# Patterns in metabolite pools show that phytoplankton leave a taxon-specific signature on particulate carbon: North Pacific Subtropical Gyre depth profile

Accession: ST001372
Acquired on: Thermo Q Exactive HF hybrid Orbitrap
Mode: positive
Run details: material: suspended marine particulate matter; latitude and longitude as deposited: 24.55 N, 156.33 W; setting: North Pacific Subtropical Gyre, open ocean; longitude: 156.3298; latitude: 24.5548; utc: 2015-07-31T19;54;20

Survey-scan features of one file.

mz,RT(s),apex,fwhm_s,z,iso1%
183.945,44,3.5e5,4,-,-
394.811,44,3.4e5,2,-,-
464.795,44,3.4e5,2,-,-
258.131,44,3.4e5,2,-,-
231.971,44,3.3e5,10,-,-
640.755,44,3.1e5,2,-,-
576.761,44,3.0e5,2,-,-
358.843,44,2.7e5,2,-,-
258.932,44,2.7e5,3,-,-
426.823,44,2.4e5,2,-,-
196.926,44,2.4e5,2,-,-
173.079,44,2.4e5,4,-,-
424.826,44,2.3e5,3,-,-
316.855,44,2.0e5,5,-,-
494.810,44,2.0e5,2,-,-
368.865,44,3.9e5,2,-,-
434.855,44,3.7e5,2,-,-
718.771,44,3.5e5,2,-,-
518.803,44,3.5e5,1,-,-
502.843,44,3.4e5,2,-,-
368.872,44,3.4e5,1,-,-
742.762,44,3.2e5,1,-,-
283.945,44,3.1e5,3,-,-
462.798,44,3.0e5,2,-,-
460.844,44,3.0e5,1,-,-
414.851,44,3.0e5,1,-,-
346.863,44,3.0e5,2,-,-
426.830,44,2.8e5,1,-,-
436.852,44,2.7e5,2,-,-
684.803,44,2.7e5,1,-,-
193.131,44,2.7e5,3,-,-
446.881,44,2.7e5,1,-,-
474.824,44,2.7e5,2,-,-
416.865,44,2.6e5,2,-,-
532.782,44,2.4e5,2,-,-
314.858,44,2.4e5,4,-,-
384.842,44,2.1e5,3,-,-
504.838,44,1.8e5,1,-,-
492.813,44,1.7e5,2,-,-
668.757,44,1.7e5,1,-,-
